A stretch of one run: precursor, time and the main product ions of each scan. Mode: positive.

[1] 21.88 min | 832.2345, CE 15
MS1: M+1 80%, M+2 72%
147.0659 12
221.0838 38
266.9998 24
281.0503 73
282.0524 18
341.0157 25
355.0688 100
356.0682 33
357.0650 18
400.9810 12

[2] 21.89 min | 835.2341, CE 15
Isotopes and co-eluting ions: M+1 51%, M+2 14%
147.0658 33
221.0826 49
267.0000 34
281.0518 100
282.0513 56
283.0489 44
355.0671 67
356.0717 36
357.0656 84
835.2247 32

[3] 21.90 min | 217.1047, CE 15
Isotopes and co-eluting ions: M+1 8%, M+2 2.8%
107.0748 75
119.1289 46
120.0831 49
134.0964 98
147.0818 85
159.1012 65
172.1123 56
175.0482 51
175.1348 100
176.1150 100

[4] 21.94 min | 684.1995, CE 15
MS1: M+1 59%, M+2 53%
207.0328 42
221.0847 54
266.9987 43
281.0503 30
341.0170 100
342.0179 26
355.0686 61
400.9850 19
429.0860 62
430.0858 33

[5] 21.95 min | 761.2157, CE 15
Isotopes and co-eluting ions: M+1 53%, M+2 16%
147.0672 42
221.0836 41
281.0526 100
282.0484 39
283.0493 72
284.0476 37
342.0179 33
343.0136 32
357.0675 28
761.2140 33

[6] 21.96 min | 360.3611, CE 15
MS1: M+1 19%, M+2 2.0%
119.0875 6
240.2711 9
251.1071 6
268.3013 87
269.3023 8
269.3136 6
326.9596 7
347.1465 7
357.7431 10
360.3596 100

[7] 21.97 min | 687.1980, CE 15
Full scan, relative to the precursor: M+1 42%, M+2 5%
223.0815 43
268.9968 38
283.0507 38
341.0177 57
342.0169 80
343.0156 100
357.0669 44
431.0862 75
432.0804 36
687.2041 38

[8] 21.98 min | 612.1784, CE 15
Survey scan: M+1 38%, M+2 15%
221.0870 34
266.9978 72
267.9957 36
268.0014 29
281.0513 46
282.0502 37
283.0516 36
355.0698 56
356.0690 100
357.0669 81

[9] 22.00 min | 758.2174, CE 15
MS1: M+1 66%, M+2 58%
147.0652 29
207.0321 18
221.0840 35
266.9988 20
281.0506 100
282.0510 22
341.0168 59
342.0171 18
355.0689 27
758.2180 17

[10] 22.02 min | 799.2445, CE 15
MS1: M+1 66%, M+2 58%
141.9736 100
206.1215 14
497.9261 8
510.8986 8
605.7849 8
629.9392 9
663.4499 8
703.9161 8
784.6120 14
796.4766 11

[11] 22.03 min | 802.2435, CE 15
119.8959 12
184.0746 18
366.0952 23
462.0728 14
595.3162 100
652.9256 17
665.4226 15
676.5001 10
722.5505 9
745.1271 9

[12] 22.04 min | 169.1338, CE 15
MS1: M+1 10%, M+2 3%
103.0021 79
111.0555 44
111.0991 75
134.1762 27
154.1430 100
160.1783 29
169.1320 67

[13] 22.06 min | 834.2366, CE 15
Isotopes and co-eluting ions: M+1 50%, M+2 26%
147.0667 23
207.0317 22
221.0839 50
266.9973 23
281.0508 82
282.0512 19
355.0677 100
356.0681 64
357.0668 53
834.2394 22

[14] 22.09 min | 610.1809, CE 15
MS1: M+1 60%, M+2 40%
147.0653 21
221.0834 46
221.0901 10
266.9980 64
281.0482 36
326.9651 14
355.0684 100
356.0695 40
357.0637 17
400.9813 20

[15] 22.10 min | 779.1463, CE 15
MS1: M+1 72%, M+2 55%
127.0791 8
163.9516 12
383.8244 8
402.4091 7
433.8375 18
494.1133 11
537.4629 7
746.5051 7
747.9211 12
779.1462 100

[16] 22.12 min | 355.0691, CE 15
186.9921 25
250.9705 30
267.0001 100
268.0013 52
269.9713 71
294.2270 33
324.3275 28
324.9849 85
339.1761 30
341.0146 39

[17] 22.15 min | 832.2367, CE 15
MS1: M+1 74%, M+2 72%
147.0658 18
207.0324 17
221.0840 39
266.9988 31
281.0513 64
341.0165 20
355.0695 100
356.0715 29
357.0658 18
832.2394 17

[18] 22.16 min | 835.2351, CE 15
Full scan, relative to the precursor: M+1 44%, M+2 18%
221.0841 74
281.0517 100
282.0549 50
283.0463 34
283.0528 44
355.0646 47
355.0716 65
356.0705 67
357.0633 69
357.0740 45

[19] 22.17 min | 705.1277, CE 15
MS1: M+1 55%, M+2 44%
127.0869 13
184.0711 10
306.2202 9
320.7104 10
381.1991 13
417.8925 15
488.6580 9
619.9763 15
651.3699 12
705.1327 100

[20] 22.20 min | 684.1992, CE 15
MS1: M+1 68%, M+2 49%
147.0655 17
207.0320 31
221.0836 34
266.9976 24
281.0508 20
341.0161 100
342.0164 23
343.0161 22
355.0687 32
429.0873 52

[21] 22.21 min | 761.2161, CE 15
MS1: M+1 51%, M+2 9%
147.0661 36
221.0836 42
281.0499 79
282.0506 66
283.0485 100
341.0165 76
343.0145 46
355.0696 28
370.7990 77
761.2127 37

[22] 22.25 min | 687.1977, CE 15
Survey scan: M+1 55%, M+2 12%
147.0651 27
207.0340 41
221.0843 27
283.0489 45
341.0165 93
342.0181 46
343.0172 100
357.0685 55
431.0836 48
432.0852 37

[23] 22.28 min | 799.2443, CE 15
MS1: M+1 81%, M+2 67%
278.7294 76
325.0575 69
378.0477 75
477.0702 65
520.9236 66
542.5475 74
557.3031 100
601.1537 68
685.1071 96
720.5283 89

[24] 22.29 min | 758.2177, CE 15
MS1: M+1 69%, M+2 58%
147.0658 18
207.0319 20
221.0838 21
281.0498 100
282.0517 28
283.0486 13
341.0154 48
342.0169 13
355.0701 17
429.0862 15

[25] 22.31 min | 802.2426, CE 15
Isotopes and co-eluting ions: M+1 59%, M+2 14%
177.1282 45
210.1484 37
283.2213 53
391.0642 53
577.4246 44
592.5231 41
643.8378 37
662.2115 49
693.4824 67
776.6567 100

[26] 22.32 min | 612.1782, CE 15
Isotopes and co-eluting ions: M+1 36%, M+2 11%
147.0649 52
221.0816 58
223.0804 36
266.9977 100
268.9942 60
281.0508 35
283.0505 32
355.0696 79
356.0699 84
357.0662 71

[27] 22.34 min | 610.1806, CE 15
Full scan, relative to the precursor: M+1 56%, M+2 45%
147.0661 19
221.0843 67
266.9974 77
267.9997 14
268.9987 13
281.0504 62
355.0675 100
356.0676 30
357.0670 30
400.9809 24

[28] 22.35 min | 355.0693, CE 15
181.9433 61
224.9359 61
234.0186 90
250.9722 69
267.0002 95
313.2297 64
321.2746 61
324.9800 89
341.0174 88
351.4257 100

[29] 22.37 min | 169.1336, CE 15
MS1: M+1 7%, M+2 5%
110.0969 100
117.0461 56
127.0521 35
142.0571 39
152.0644 56
153.1050 31
161.0396 53

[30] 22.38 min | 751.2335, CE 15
120.0664 32
123.9889 100
159.1154 31
286.0963 36
313.2735 37
446.2130 79
496.2714 26
638.9880 29
668.4360 51
751.2430 39

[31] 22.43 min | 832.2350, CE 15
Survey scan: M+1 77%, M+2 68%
147.0649 21
221.0841 49
266.9982 30
281.0495 82
282.0509 22
341.0159 25
355.0673 100
356.0695 31
357.0652 24
832.2381 22

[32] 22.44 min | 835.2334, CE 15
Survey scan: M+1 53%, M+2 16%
221.0834 58
223.0801 26
266.9974 30
281.0502 54
283.0489 37
355.0693 100
356.0654 52
357.0664 42
780.2503 43
835.2310 31

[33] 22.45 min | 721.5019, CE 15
160.9050 66
227.0241 72
286.6851 65
310.3029 47
396.7338 81
453.3805 65
455.2481 77
578.0111 60
644.4935 100
696.5991 50

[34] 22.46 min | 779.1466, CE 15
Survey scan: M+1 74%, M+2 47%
136.8538 5
156.0531 5
177.1328 7
227.1987 10
311.3004 7
368.9883 4
483.7153 5
695.1804 6
728.3345 6
779.1473 100

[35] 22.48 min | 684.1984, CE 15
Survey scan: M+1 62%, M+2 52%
147.0660 20
207.0318 43
221.0835 34
266.9984 32
281.0508 28
341.0162 100
342.0158 31
355.0689 40
429.0865 54
430.0857 27

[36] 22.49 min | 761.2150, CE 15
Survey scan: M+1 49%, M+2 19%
147.0655 27
207.0329 20
221.0833 43
223.0795 20
281.0497 100
282.0500 38
283.0466 47
341.0212 23
342.0146 16
343.0132 33

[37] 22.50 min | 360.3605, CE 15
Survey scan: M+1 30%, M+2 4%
147.0421 11
149.0247 7
176.1416 5
214.0000 5
268.2917 11
268.3006 80
269.3004 13
276.7878 12
328.9603 7
360.3580 100

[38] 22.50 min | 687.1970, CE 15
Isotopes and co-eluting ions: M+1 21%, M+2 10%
207.0342 30
208.0331 32
221.0831 26
266.9988 23
341.0176 51
342.0149 39
343.0136 100
355.0683 22
357.0670 44
431.0813 22

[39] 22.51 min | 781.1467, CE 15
225.2184 16
366.8132 16
455.8247 12
509.4510 18
524.4777 11
666.4514 13
732.4838 13
774.3764 11
781.1417 100
781.1567 49

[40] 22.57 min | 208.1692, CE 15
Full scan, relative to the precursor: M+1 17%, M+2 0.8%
148.0757 6
151.0990 9
162.0920 17
165.1128 5
176.1073 17
177.1142 13
178.1213 49
192.1387 90
193.1455 75
208.1691 100

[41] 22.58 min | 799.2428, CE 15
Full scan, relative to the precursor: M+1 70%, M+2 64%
164.0305 63
264.2302 53
269.1737 54
307.2425 68
333.7681 56
379.0249 71
492.4010 53
499.1510 74
580.5426 47
765.8212 100

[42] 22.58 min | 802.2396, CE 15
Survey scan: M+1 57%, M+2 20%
101.0602 69
125.0974 73
185.0752 63
492.5659 94
532.4011 100
651.4797 59
660.4020 55
691.5205 65
800.5590 55
800.6098 88

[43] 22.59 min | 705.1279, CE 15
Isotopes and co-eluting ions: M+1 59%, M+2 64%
171.1429 26
214.1406 13
313.2726 12
405.1538 16
422.6894 29
522.5231 15
531.3270 17
633.9937 12
705.1182 100
705.1328 73

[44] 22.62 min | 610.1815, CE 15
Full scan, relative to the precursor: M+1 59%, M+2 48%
147.0669 31
221.0842 48
266.9980 77
281.0523 36
282.0495 27
326.9636 18
355.0686 100
356.0693 42
357.0677 19
400.9862 32

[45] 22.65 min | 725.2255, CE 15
107.0861 62
173.1356 71
267.1423 56
272.2082 60
341.0212 81
459.8751 63
481.4312 100
542.3677 65
679.7846 60
686.5337 87

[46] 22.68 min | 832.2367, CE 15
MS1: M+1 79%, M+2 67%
207.0323 15
221.0841 42
266.9983 32
281.0502 73
341.0167 27
355.0691 100
356.0659 16
356.0723 22
357.0671 20
832.2379 17

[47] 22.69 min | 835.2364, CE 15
147.0660 22
221.0851 60
223.0827 30
267.0007 39
281.0510 64
283.0469 41
355.0704 100
356.0682 58
357.0660 75
358.0696 27

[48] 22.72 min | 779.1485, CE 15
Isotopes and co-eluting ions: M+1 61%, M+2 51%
112.8969 7
261.2570 6
303.1852 6
401.8427 7
509.4511 10
625.8805 10
664.8478 8
696.5532 6
762.6601 6
779.1389 100

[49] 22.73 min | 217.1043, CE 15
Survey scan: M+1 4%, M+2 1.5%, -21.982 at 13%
114.0952 42
118.0718 100
134.0736 42
136.0243 41
149.1329 38
160.0898 31
203.0794 34
203.1076 53
205.1222 29
212.0545 55

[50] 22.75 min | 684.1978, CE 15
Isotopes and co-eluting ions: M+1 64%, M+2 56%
147.0655 15
207.0326 27
221.0844 41
266.9978 33
341.0166 100
342.0176 37
343.0149 26
355.0696 36
429.0869 46
430.0877 28

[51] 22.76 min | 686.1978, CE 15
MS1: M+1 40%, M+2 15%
147.0648 45
207.0316 43
221.0843 74
266.9989 61
341.0159 87
342.0171 96
343.0141 100
356.0721 35
429.0853 37
431.0842 60

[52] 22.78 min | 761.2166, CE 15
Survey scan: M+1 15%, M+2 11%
135.9519 30
147.0643 23
281.0496 100
282.0526 61
283.0428 25
283.0511 34
304.2994 24
342.0173 49
343.0161 58
417.0352 26

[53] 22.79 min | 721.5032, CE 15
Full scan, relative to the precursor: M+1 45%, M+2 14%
161.9734 30
224.2732 43
354.4334 15
396.2545 24
397.2330 100
463.7797 12
480.3749 11
481.4230 14
499.1451 12
623.1995 13

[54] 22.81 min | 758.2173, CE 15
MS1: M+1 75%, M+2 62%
147.0653 23
207.0322 21
221.0838 35
266.9977 15
281.0508 100
282.0497 22
326.9651 20
341.0169 35
355.0681 18
415.0324 15

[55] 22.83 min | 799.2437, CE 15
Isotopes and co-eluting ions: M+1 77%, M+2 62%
261.2507 73
523.4824 65
560.4994 66
618.5837 100
628.4530 71
631.7728 100
652.0189 63
652.2916 66
732.2411 86
766.3494 76

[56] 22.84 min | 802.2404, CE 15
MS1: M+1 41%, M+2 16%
180.8707 72
184.0686 72
221.0345 72
223.7927 100
268.0052 84
357.0647 98
521.6708 88
598.9348 81
683.9084 93
736.7617 74

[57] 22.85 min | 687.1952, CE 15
207.0319 44
208.0315 44
221.0841 50
266.9987 43
281.0472 39
341.0168 100
342.0184 71
343.0106 54
343.0222 42
431.0856 100

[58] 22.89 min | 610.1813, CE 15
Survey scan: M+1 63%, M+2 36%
147.0653 18
221.0839 42
222.0849 22
250.9653 13
266.9980 46
268.0008 15
281.0493 45
355.0685 100
356.0714 33
357.0731 17

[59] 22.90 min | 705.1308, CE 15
112.8950 10
120.0922 11
248.0287 11
563.2977 10
617.7002 10
631.2451 12
670.5163 9
672.5894 15
681.8485 29
705.1320 100

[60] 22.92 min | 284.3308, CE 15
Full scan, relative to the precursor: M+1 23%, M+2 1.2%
117.8856 4
150.1262 5
222.9355 6
241.3033 3
250.9653 12
250.9718 3
250.9852 3
254.1325 4
266.9972 5
284.3315 100

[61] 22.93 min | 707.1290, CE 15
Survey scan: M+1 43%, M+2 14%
179.0269 17
225.1856 22
338.1979 51
367.1064 100
553.5024 17
626.1050 19
628.5135 27
680.5765 19
693.1760 83
707.1291 98

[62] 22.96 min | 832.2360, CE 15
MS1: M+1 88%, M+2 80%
147.0660 17
207.0327 22
221.0834 42
266.9986 34
281.0502 79
282.0503 16
341.0172 26
355.0698 100
356.0717 30
832.2340 14

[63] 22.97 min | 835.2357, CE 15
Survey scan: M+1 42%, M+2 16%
221.0839 61
267.0020 26
268.9983 33
281.0489 52
283.0442 31
355.0640 33
355.0709 61
356.0683 82
357.0657 100
835.2436 31

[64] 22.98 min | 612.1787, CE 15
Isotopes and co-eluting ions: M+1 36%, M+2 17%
221.0854 76
223.0825 58
266.9955 98
267.9996 57
268.9993 49
282.0493 38
356.0689 100
357.0663 61
401.9850 36
402.9805 32

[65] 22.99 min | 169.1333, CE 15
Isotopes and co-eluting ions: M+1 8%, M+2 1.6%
129.0677 60
148.1715 43
169.1349 100

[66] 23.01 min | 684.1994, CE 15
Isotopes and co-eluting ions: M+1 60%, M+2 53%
147.0658 25
207.0323 36
221.0853 43
266.9977 30
281.0508 25
324.9868 16
341.0175 100
342.0175 35
355.0685 38
429.0887 45

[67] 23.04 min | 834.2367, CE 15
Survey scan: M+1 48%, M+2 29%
147.0647 26
221.0838 44
266.9987 34
281.0503 70
282.0506 38
341.0161 40
355.0675 100
356.0697 58
357.0650 52
834.2341 35

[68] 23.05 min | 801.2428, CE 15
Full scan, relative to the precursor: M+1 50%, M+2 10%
125.0009 80
184.0725 88
186.1052 55
318.7171 57
406.7868 51
410.4288 68
430.0942 55
492.3990 66
569.4459 100
773.6436 54

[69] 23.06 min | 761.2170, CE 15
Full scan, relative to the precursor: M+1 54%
221.0850 25
281.0507 100
282.0492 38
283.0480 61
328.9628 17
341.0144 35
342.0218 20
343.0158 39
355.0654 23
431.0844 15

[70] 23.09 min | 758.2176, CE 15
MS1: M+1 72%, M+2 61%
147.0653 19
207.0322 22
221.0839 28
281.0508 100
282.0497 21
341.0165 50
342.0181 17
355.0685 19
415.0333 14
429.0865 13

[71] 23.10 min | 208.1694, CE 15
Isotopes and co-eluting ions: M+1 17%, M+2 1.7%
135.0667 7
162.0931 24
163.0979 9
176.1060 25
177.1146 18
178.1223 59
192.1380 92
193.1446 57
194.1482 6
208.1695 100

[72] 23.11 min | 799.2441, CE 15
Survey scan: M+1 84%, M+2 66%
105.9087 55
299.2538 73
409.7724 53
457.2609 73
468.2654 58
492.5875 100
513.1432 73
528.4143 64
667.3100 66
753.4397 77

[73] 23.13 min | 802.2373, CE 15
176.1886 100
184.0722 78
405.0383 96
420.3233 92
519.4189 75
533.4571 86
541.1761 90
618.2332 94
665.4155 78
792.7797 75

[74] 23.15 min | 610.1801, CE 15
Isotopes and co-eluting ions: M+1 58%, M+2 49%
147.0657 12
221.0847 33
265.0169 16
266.9994 42
267.9964 12
281.0512 54
326.9637 17
355.0687 100
356.0704 35
384.9511 11

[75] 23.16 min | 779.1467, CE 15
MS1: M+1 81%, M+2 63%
225.0331 5
458.7714 4
509.4483 5
509.4637 5
569.2967 4
660.2393 5
714.3477 20
765.4897 4
770.3061 5
779.1384 100

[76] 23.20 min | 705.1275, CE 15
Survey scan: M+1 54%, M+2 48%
226.1361 6
227.2088 7
278.2821 11
420.0141 9
459.8768 10
493.9497 7
549.4844 8
551.3386 6
671.5124 7
705.1276 100

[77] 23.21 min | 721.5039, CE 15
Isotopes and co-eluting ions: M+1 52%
240.2332 56
261.2007 39
272.2339 58
294.8805 39
339.2308 53
412.2416 58
455.8314 44
492.3144 100
542.2048 73
634.8575 53

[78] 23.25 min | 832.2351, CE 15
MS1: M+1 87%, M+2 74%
147.0662 12
207.0308 13
221.0841 44
222.0851 12
266.9981 26
281.0506 82
282.0513 21
341.0165 23
355.0680 100
356.0675 29

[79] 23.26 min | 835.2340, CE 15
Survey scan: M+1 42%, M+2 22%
147.0651 44
207.0327 33
221.0846 68
281.0521 93
283.0434 35
283.0525 36
355.0686 88
356.0676 68
357.0638 100
357.0731 38

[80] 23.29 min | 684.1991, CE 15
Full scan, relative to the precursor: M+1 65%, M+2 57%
207.0329 31
221.0831 38
266.9992 32
281.0511 20
324.9864 19
341.0169 100
342.0142 19
343.0159 20
429.0861 64
430.0872 22

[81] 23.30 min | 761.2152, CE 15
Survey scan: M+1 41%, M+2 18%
147.0648 29
207.0314 36
221.0840 48
281.0506 95
282.0511 80
283.0483 100
341.0161 48
343.0125 56
357.0631 26
761.2197 26

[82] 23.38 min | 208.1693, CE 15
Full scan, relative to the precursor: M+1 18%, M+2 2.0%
162.0927 12
176.1076 19
177.1154 20
178.1215 50
192.1382 83
193.1461 40
193.1529 7
193.1702 12
194.1506 10
208.1689 100

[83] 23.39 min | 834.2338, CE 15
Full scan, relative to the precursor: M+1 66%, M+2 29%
147.0652 29
207.0316 26
221.0830 44
222.0856 23
281.0491 65
282.0508 29
355.0680 100
356.0689 78
357.0647 42
834.2388 29

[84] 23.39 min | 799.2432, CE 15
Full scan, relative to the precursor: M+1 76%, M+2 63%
110.9147 57
166.1988 50
296.9115 84
297.2437 86
300.1197 51
457.0088 49
687.5369 51
702.8263 46
740.5585 47
745.8870 100

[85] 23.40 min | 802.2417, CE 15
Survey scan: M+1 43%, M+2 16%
271.1778 21
367.3326 21
496.4394 29
513.4207 24
515.3550 100
593.3728 27
626.9800 43
649.4230 22
662.5737 54
775.6715 23

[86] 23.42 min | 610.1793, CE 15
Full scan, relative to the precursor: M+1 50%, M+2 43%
147.0651 13
149.0444 12
207.0325 12
221.0853 48
266.9975 67
281.0511 48
355.0693 100
356.0643 17
357.0694 22
400.9817 23

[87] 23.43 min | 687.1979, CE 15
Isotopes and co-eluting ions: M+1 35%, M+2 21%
147.0661 43
207.0341 42
221.0840 58
222.0862 41
266.9977 54
341.0180 75
342.0165 93
343.0087 36
343.0178 100
431.0870 46

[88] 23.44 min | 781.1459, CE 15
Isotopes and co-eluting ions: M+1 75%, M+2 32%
226.7876 14
227.2021 30
369.9702 14
400.3246 13
436.3376 14
536.5036 13
558.3470 23
617.5996 12
652.5624 13
781.1431 100

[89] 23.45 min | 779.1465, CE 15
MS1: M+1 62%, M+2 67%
130.1100 3
229.1680 3
495.6649 4
509.4490 4
515.3187 3
572.3323 4
642.1608 3
714.8530 7
744.2574 5
779.1473 100

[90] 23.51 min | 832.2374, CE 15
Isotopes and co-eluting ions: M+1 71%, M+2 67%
207.0324 19
221.0839 45
266.9983 32
281.0502 73
341.0182 28
355.0693 100
356.0681 33
357.0683 17
429.0893 20
832.2375 22

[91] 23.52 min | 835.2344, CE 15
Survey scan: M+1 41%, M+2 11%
147.0659 28
207.0327 24
221.0834 44
281.0512 81
282.0507 48
283.0475 34
284.0464 23
355.0692 100
356.0686 54
357.0666 40

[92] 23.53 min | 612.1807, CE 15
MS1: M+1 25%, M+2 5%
222.0855 34
250.9657 30
267.0000 40
267.9998 45
281.0493 53
282.0488 45
283.0476 44
355.0690 68
356.0711 44
357.0676 100

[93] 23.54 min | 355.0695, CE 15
201.0723 34
250.9678 100
268.2946 19
269.9808 68
296.2973 30
296.9163 35
324.9912 39
326.9955 29
341.0179 48
341.0907 19

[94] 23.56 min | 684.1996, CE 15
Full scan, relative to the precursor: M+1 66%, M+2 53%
147.0657 27
207.0325 32
221.0834 40
266.9986 21
281.0520 27
341.0165 100
342.0169 30
355.0690 45
429.0875 46
430.0862 23

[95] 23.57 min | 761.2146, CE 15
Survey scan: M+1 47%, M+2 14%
147.0652 31
221.0832 22
281.0518 100
282.0505 63
283.0466 65
284.0473 16
341.0181 21
343.0148 33
357.0652 25
761.2214 18

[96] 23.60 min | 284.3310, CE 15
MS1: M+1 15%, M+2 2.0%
177.0677 9
188.0834 8
203.0011 8
224.9154 7
226.2185 7
250.9632 23
254.1531 11
266.9916 8
270.9588 7
284.3291 100

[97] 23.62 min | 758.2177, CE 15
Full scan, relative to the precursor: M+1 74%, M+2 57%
147.0653 25
207.0320 18
221.0842 24
281.0507 100
282.0529 25
341.0167 52
342.0161 17
355.0695 18
415.0343 13
429.0883 13

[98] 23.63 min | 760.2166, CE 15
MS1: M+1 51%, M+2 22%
147.0652 28
221.0841 27
281.0503 100
282.0519 46
283.0490 27
341.0174 32
342.0169 26
343.0147 20
356.0704 13
760.2084 16

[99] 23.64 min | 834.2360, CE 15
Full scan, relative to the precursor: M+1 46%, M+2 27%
147.0656 39
221.0857 55
266.9970 38
267.9985 27
281.0504 100
342.0149 32
355.0688 91
356.0717 58
357.0667 56
834.2365 34

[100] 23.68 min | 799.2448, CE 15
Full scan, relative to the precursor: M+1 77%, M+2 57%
112.8966 100
130.0855 40
170.1241 29
303.1190 44
325.2595 27
334.2673 24
430.2944 32
511.6577 37
513.0421 40
612.4620 24

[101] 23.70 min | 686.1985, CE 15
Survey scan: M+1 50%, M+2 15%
147.0652 32
207.0320 39
221.0844 35
281.0515 25
341.0160 83
342.0157 69
343.0149 100
429.0863 25
430.0838 30
431.0854 44

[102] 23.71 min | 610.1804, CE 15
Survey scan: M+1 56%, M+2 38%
221.0835 34
266.9989 79
267.9991 29
281.0518 71
326.9651 18
355.0690 100
356.0661 20
356.0720 35
400.9838 16
601.9014 24

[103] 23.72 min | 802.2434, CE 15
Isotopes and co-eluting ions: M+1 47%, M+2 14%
368.8742 29
406.6750 100
465.2360 50
482.8000 33
488.6645 29
507.4439 29
517.3949 41
580.7571 39
783.0429 36
791.2368 30

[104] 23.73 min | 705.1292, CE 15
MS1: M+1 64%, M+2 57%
129.1060 7
149.0251 11
345.2432 7
355.0758 7
501.8367 8
561.8457 7
570.7271 7
607.3808 7
670.4921 7
705.1250 100

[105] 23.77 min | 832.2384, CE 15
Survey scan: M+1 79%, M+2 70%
147.0654 17
207.0313 25
221.0839 37
266.9976 31
281.0503 80
282.0504 18
341.0172 24
355.0694 100
356.0693 24
832.2374 19

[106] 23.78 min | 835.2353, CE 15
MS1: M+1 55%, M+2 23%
147.0658 38
221.0826 86
266.9998 61
281.0532 87
282.0493 37
283.0501 41
355.0688 97
356.0692 81
357.0627 100
357.0717 53

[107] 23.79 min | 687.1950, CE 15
147.0667 27
208.0345 27
222.0831 27
268.0027 27
268.9930 31
281.0529 27
341.0191 54
342.0146 61
343.0122 100
344.0185 29

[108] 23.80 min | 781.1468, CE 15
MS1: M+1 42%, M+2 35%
112.8939 8
227.1960 9
281.0556 7
309.1694 10
311.2988 13
509.4520 8
535.4673 11
538.4810 8
762.6517 10
781.1407 100

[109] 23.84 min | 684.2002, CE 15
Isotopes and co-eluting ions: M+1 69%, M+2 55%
147.0651 23
207.0323 37
221.0842 40
266.9998 27
281.0521 24
341.0172 100
342.0173 37
355.0687 35
429.0874 40
431.0866 19

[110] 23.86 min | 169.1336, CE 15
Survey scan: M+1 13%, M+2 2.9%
111.0577 16
120.8996 100
137.0562 20
152.1318 15
154.0648 34
157.1042 22
169.1312 16

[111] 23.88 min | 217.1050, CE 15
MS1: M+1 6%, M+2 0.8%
103.0657 74
105.0470 55
115.0510 81
130.0729 51
163.1229 100
175.1016 74
200.1103 74
203.1609 55
204.1042 55
217.1036 64

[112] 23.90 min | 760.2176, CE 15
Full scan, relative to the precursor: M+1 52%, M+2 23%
147.0668 25
207.0325 19
221.0837 32
222.0864 16
281.0508 100
282.0511 49
283.0498 31
341.0170 38
342.0182 26
355.0699 18

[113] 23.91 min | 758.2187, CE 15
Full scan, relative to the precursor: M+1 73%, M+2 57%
147.0662 23
207.0318 19
221.0840 27
281.0510 100
282.0510 30
326.9652 19
341.0177 40
342.0173 16
355.0688 16
415.0342 18

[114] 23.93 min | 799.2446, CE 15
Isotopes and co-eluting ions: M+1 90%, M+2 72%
107.0861 20
138.9008 22
205.1428 12
221.0876 19
266.9983 19
342.7550 100
348.1789 13
460.9445 16
496.1677 15
577.3303 12

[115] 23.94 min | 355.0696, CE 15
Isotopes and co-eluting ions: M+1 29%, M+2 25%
103.0729 24
107.0875 24
163.1167 29
222.9348 35
250.9674 45
251.9733 26
266.9980 100
324.9836 42
325.9836 62
339.1932 35

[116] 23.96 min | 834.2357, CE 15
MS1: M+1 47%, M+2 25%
221.0837 47
222.0850 24
281.0513 59
282.0542 26
283.0499 25
341.0187 24
355.0685 100
356.0683 38
357.0668 26
404.2349 26

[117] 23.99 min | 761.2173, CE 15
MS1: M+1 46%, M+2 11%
147.0656 40
221.0845 32
222.0863 23
223.0832 25
281.0503 100
282.0494 53
283.0463 71
326.9622 23
343.0173 27
431.0880 32

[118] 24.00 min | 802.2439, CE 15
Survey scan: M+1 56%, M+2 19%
114.8927 100
121.0666 32
175.1864 34
289.0365 51
523.5020 49
533.6054 44
648.5269 33
664.5918 44
716.3329 42
787.5742 51

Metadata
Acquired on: Waters SYNAPT G2-S
